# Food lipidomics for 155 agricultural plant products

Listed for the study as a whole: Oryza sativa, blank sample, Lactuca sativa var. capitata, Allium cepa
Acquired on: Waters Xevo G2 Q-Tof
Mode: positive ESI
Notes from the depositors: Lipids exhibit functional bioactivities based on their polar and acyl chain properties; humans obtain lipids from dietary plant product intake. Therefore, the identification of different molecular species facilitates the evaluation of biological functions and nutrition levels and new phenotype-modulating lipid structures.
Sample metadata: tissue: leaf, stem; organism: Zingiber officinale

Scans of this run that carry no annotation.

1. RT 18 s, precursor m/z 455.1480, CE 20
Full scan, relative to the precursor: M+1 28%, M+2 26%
• 105.017(39)
• 123.045(100)
• 147.076(29)
• 176.051(44)
• 356.878(89)
• 455.143(69)

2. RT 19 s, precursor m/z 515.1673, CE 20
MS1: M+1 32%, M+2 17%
• 127.048(35)
• 151.044(35)
• 185.094(30)
• 191.038(32)
• 209.155(26)
• 352.087(39)
• 352.107(28)
• 353.146(32)
• 396.110(100)
• 454.274(57)
• 499.148(43)

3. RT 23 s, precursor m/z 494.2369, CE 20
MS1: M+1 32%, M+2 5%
• 123.036(9)
• 131.046(6)
• 131.054(5)
• 137.055(35)
• 137.064(28)
• 138.062(6)
• 147.030(5)
• 147.044(19)
• 149.057(5)
• 151.074(5)
• 153.049(59)
• 153.058(39)
• 154.060(6)
• 157.099(5)
• 161.058(6)
• 161.065(5)
• 163.075(28)
• 164.082(6)
• 167.073(15)
• 171.083(5)
• 177.091(19)
• 178.092(6)
• 179.070(100)
• 180.074(17)
• 181.061(9)
• 181.074(14)
• 193.085(45)
• 207.105(5)
• 208.100(7)
• 209.092(13)
• 217.125(11)
• 271.101(8)
• 357.149(16)
• 357.176(17)
• 358.173(11)
• 359.171(5)

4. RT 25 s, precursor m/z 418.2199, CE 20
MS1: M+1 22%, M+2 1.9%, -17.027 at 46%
• 107.049(100)
• 108.046(5)
• 108.053(5)
• 133.067(27)
• 134.073(6)
• 145.062(7)
• 145.070(7)
• 146.068(7)
• 147.076(8)
• 147.086(11)
• 148.081(4)
• 179.071(8)
• 187.112(18)
• 189.793(7)

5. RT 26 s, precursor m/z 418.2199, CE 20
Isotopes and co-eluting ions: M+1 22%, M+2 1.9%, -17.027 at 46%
• 107.048(100)
• 127.048(6)
• 131.049(4)
• 133.062(26)
• 145.063(7)
• 147.084(7)
• 152.050(5)
• 163.075(5)
• 187.108(6)

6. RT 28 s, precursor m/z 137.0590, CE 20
• 121.028(31)
• 122.035(100)

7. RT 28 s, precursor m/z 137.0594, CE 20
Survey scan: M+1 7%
• 122.035(100)
• 126.442(55)
• 137.061(100)

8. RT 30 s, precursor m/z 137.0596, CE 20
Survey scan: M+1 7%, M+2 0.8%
• 122.036(32)
• 137.059(100)

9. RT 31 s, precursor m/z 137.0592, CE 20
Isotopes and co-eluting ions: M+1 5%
• 122.038(100)

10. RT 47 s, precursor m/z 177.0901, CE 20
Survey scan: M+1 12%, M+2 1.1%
• 102.048(19)
• 103.058(48)
• 105.067(22)
• 115.051(38)
• 116.064(46)
• 117.074(21)
• 121.059(25)
• 121.069(32)
• 131.030(9)
• 131.049(44)
• 131.055(39)
• 133.058(11)
• 133.071(11)
• 134.038(90)
• 134.073(12)
• 145.028(14)
• 145.061(11)
• 146.076(100)
• 147.045(12)
• 147.074(23)
• 147.084(11)
• 149.054(40)
• 162.068(24)
• 163.072(23)
• 177.093(82)

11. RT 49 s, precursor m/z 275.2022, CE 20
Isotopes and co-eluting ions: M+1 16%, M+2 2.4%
• 103.062(10)
• 106.048(10)
• 107.055(11)
• 108.060(7)
• 115.059(8)
• 117.076(14)
• 121.066(20)
• 122.038(14)
• 131.047(8)
• 132.058(13)
• 133.063(12)
• 134.038(7)
• 137.065(17)
• 138.066(7)
• 143.054(14)
• 145.071(12)
• 146.074(52)
• 147.080(21)
• 151.064(31)
• 151.080(76)
• 152.082(27)
• 159.087(10)
• 160.088(8)
• 160.095(9)
• 161.065(12)
• 162.074(14)
• 173.100(14)
• 174.070(11)
• 176.068(8)
• 176.088(11)
• 177.094(100)
• 178.090(7)
• 178.111(8)
• 191.106(26)
• 191.115(16)
• 192.106(12)

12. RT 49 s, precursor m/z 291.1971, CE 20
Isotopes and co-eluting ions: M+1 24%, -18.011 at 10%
• 103.055(8)
• 104.057(9)
• 117.070(5)
• 121.070(11)
• 127.063(4)
• 131.047(6)
• 145.032(5)
• 145.065(8)
• 146.074(21)
• 147.084(8)
• 151.078(64)
• 152.079(7)
• 177.092(100)
• 178.085(13)
• 191.111(7)

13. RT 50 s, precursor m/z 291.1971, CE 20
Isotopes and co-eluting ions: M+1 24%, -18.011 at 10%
• 103.063(5)
• 104.072(15)
• 107.049(9)
• 108.057(13)
• 109.069(5)
• 115.053(13)
• 117.080(16)
• 119.050(5)
• 119.088(8)
• 121.064(18)
• 121.108(6)
• 123.050(6)
• 131.053(32)
• 134.051(9)
• 134.069(19)
• 137.054(23)
• 138.068(9)
• 145.068(4)
• 145.101(5)
• 146.069(22)
• 146.078(71)
• 148.085(5)
• 151.077(100)
• 152.079(9)
• 161.072(12)
• 162.074(9)
• 177.089(73)
• 177.100(87)
• 178.097(30)
• 179.072(5)
• 192.111(6)

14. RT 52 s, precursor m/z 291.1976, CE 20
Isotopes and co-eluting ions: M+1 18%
• 103.057(13)
• 104.061(10)
• 106.046(20)
• 107.054(8)
• 108.050(4)
• 108.062(5)
• 116.060(6)
• 117.038(14)
• 117.069(5)
• 119.047(6)
• 121.067(19)
• 131.043(4)
• 131.059(4)
• 133.072(4)
• 135.050(5)
• 137.066(17)
• 146.061(8)
• 146.078(7)
• 148.080(6)
• 149.096(4)
• 151.079(100)
• 152.083(10)
• 156.003(7)
• 161.064(7)
• 176.084(7)
• 177.057(10)
• 177.085(17)
• 177.098(49)
• 178.097(6)
• 179.091(9)

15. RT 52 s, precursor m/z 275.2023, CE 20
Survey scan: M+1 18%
• 103.057(5)
• 121.067(62)
• 122.038(6)
• 127.057(6)
• 128.066(4)
• 131.054(7)
• 135.047(9)
• 135.114(27)
• 136.057(11)
• 137.062(14)
• 145.062(9)
• 145.072(10)
• 146.071(16)
• 146.081(7)
• 147.087(9)
• 151.080(100)
• 152.080(15)
• 152.156(5)
• 160.090(7)
• 165.083(5)
• 174.112(5)
• 175.078(4)
• 177.089(14)
• 177.096(45)
• 178.091(9)
• 179.105(5)
• 191.111(32)
• 218.202(10)

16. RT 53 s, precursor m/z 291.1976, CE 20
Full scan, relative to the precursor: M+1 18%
• 108.058(11)
• 117.078(17)
• 119.050(6)
• 121.070(9)
• 135.054(4)
• 136.053(6)
• 137.057(4)
• 145.031(9)
• 146.073(25)
• 149.104(6)
• 151.080(100)
• 152.079(8)
• 152.091(5)
• 177.095(44)
• 177.114(14)
• 178.101(21)
• 205.123(9)

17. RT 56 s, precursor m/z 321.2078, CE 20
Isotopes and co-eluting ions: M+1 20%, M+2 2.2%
• 103.056(10)
• 122.038(12)
• 131.052(18)
• 137.062(100)
• 138.073(6)
• 145.068(4)
• 163.075(26)
• 262.198(9)

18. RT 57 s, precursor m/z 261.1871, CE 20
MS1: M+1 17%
• 103.052(10)
• 103.059(18)
• 115.050(5)
• 116.065(13)
• 117.068(6)
• 117.081(19)
• 121.068(29)
• 122.033(25)
• 122.039(14)
• 127.056(8)
• 131.050(39)
• 131.092(48)
• 133.071(11)
• 135.081(7)
• 137.055(47)
• 137.066(100)
• 138.061(5)
• 144.055(5)
• 145.068(42)
• 147.046(6)
• 147.087(12)
• 151.081(6)
• 155.093(5)
• 156.088(5)
• 159.068(10)
• 159.081(8)
• 163.068(8)
• 163.081(29)
• 173.045(12)
• 177.095(17)
• 179.117(6)
• 190.088(9)
• 191.116(18)
• 192.114(5)

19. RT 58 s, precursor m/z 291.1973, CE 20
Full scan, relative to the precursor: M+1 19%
• 105.074(10)
• 107.047(36)
• 107.053(100)
• 108.049(6)
• 108.058(14)
• 121.090(5)
• 122.035(11)
• 133.061(10)
• 133.070(38)
• 137.063(14)
• 145.028(5)
• 147.081(34)
• 149.056(4)
• 201.120(9)

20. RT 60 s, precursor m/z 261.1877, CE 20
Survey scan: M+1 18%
• 103.057(27)
• 107.048(6)
• 115.044(9)
• 115.051(12)
• 117.073(18)
• 119.090(14)
• 121.106(8)
• 122.040(15)
• 130.917(5)
• 131.050(80)
• 132.048(5)
• 137.064(100)
• 144.065(7)
• 145.044(5)
• 145.059(34)
• 145.068(35)
• 146.068(7)
• 151.082(6)
• 159.084(22)
• 162.060(10)
• 163.072(9)
• 163.082(10)
• 175.085(14)
• 177.095(30)
• 177.103(23)
• 178.093(4)
• 190.108(5)
• 191.102(4)
• 191.116(5)

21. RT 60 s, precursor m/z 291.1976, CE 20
• 107.051(100)
• 108.053(8)
• 133.066(33)
• 137.061(21)
• 138.069(5)
• 147.082(16)
• 148.079(19)
• 151.078(5)
• 159.119(6)
• 161.097(4)

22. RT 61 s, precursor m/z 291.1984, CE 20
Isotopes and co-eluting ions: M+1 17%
• 105.068(11)
• 105.076(9)
• 107.051(100)
• 108.055(13)
• 121.075(5)
• 133.070(42)
• 146.071(5)
• 147.091(9)
• 148.092(5)

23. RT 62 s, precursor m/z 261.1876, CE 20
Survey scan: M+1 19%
• 103.054(57)
• 107.051(35)
• 117.061(15)
• 117.076(49)
• 121.069(15)
• 122.040(100)
• 123.040(36)
• 128.070(14)
• 131.043(90)
• 131.052(95)
• 131.087(26)
• 136.952(15)
• 137.062(30)
• 141.075(18)
• 145.065(77)
• 149.057(22)
• 159.103(15)
• 161.063(19)
• 163.082(36)
• 177.093(71)
• 191.003(29)
• 191.112(19)
• 203.132(17)

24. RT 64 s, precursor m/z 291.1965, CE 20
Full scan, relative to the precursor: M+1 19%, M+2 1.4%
• 103.111(38)
• 107.051(100)
• 108.055(17)
• 117.030(10)
• 117.037(5)
• 121.066(4)
• 131.092(7)
• 133.069(53)
• 134.070(6)
• 137.055(6)
• 137.064(7)
• 145.026(6)
• 145.036(8)
• 147.081(34)
• 177.064(6)

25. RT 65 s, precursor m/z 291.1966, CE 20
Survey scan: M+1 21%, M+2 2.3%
• 105.075(7)
• 107.051(100)
• 108.055(19)
• 117.032(7)
• 122.034(6)
• 133.067(18)
• 134.077(5)
• 137.060(9)
• 145.027(12)
• 145.044(11)
• 147.080(5)
• 159.041(4)
• 177.060(5)
• 177.095(26)
• 190.130(4)
• 191.119(5)

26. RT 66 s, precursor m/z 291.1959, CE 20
• 105.059(7)
• 105.067(12)
• 105.073(9)
• 107.052(100)
• 117.032(17)
• 122.038(11)
• 133.064(32)
• 133.950(15)
• 134.076(5)
• 137.062(8)
• 138.060(6)
• 141.077(5)
• 143.049(8)
• 144.063(5)
• 145.021(8)
• 145.034(15)
• 146.028(13)
• 148.080(6)
• 177.047(12)
• 177.062(12)
• 177.097(4)
• 178.065(4)
• 190.074(6)
• 215.110(5)
• 228.941(7)

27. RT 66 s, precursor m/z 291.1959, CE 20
• 107.052(100)
• 108.055(14)
• 117.030(6)
• 117.040(11)
• 133.064(16)
• 134.066(9)
• 144.056(17)
• 145.025(19)
• 145.034(24)
• 145.071(5)
• 147.029(4)
• 147.087(11)
• 161.061(5)
• 177.051(27)
• 177.065(10)
• 184.795(23)
• 190.063(4)

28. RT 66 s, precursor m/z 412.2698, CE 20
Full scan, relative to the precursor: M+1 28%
• 151.077(100)
• 152.082(7)
• 177.092(66)
• 178.097(7)
• 191.110(13)
• 205.126(5)
• 275.199(7)

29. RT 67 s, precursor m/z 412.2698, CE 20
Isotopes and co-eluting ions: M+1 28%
• 151.077(100)
• 152.076(7)
• 152.087(7)
• 177.094(65)
• 178.095(8)
• 191.109(12)
• 205.121(5)
• 275.185(6)
• 275.202(15)
• 276.210(4)

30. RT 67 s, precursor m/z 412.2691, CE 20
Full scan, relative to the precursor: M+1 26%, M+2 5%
• 121.067(5)
• 146.074(6)
• 151.077(100)
• 152.080(14)
• 177.092(70)
• 178.097(7)
• 191.110(16)
• 275.197(16)

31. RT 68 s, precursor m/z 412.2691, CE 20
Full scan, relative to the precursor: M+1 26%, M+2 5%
• 146.074(7)
• 151.077(100)
• 152.079(12)
• 177.093(65)
• 178.098(9)
• 191.107(12)
• 191.116(5)
• 275.202(15)
• 276.209(4)

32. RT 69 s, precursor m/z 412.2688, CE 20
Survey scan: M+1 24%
• 146.073(7)
• 151.077(100)
• 152.081(12)
• 177.092(60)
• 178.099(9)
• 191.107(17)
• 275.201(15)
• 276.206(4)

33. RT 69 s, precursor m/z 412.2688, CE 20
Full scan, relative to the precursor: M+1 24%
• 146.074(7)
• 151.077(100)
• 152.081(14)
• 177.093(63)
• 178.097(8)
• 191.108(16)
• 275.202(15)

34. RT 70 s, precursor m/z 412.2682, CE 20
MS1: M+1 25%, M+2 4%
• 146.075(5)
• 151.078(100)
• 152.079(12)
• 177.093(57)
• 178.096(7)
• 191.108(16)
• 275.201(14)
• 276.205(4)

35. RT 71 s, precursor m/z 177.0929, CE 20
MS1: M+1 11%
• 103.056(22)
• 107.049(7)
• 115.057(36)
• 116.067(9)
• 117.072(7)
• 121.063(7)
• 132.062(6)
• 133.060(14)
• 133.070(13)
• 134.078(6)
• 134.087(5)
• 146.072(100)
• 149.024(8)
• 162.062(21)
• 177.095(25)

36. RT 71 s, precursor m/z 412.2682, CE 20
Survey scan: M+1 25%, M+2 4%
• 146.076(6)
• 151.077(100)
• 152.080(9)
• 177.093(58)
• 178.096(7)
• 191.109(13)
• 275.203(13)

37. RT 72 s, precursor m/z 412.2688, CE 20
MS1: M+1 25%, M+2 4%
• 146.074(8)
• 151.077(100)
• 152.082(10)
• 177.092(63)
• 178.096(8)
• 191.108(19)
• 275.201(14)

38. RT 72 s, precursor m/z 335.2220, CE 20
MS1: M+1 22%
• 107.051(9)
• 121.068(6)
• 146.076(16)
• 151.078(100)
• 152.082(10)
• 177.094(46)
• 178.098(5)
• 191.106(12)

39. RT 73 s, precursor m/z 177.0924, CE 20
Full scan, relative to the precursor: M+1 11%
• 103.051(16)
• 103.057(26)
• 103.066(66)
• 115.059(18)
• 117.072(42)
• 119.058(20)
• 121.071(15)
• 127.063(17)
• 131.046(100)
• 134.149(33)
• 135.070(37)
• 145.071(18)
• 146.074(89)
• 147.077(17)
• 148.049(21)
• 161.061(24)
• 162.075(56)

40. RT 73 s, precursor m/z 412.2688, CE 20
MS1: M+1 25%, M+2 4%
• 136.058(5)
• 146.073(10)
• 151.078(100)
• 152.080(13)
• 177.093(64)
• 178.096(9)
• 191.108(16)
• 275.201(17)
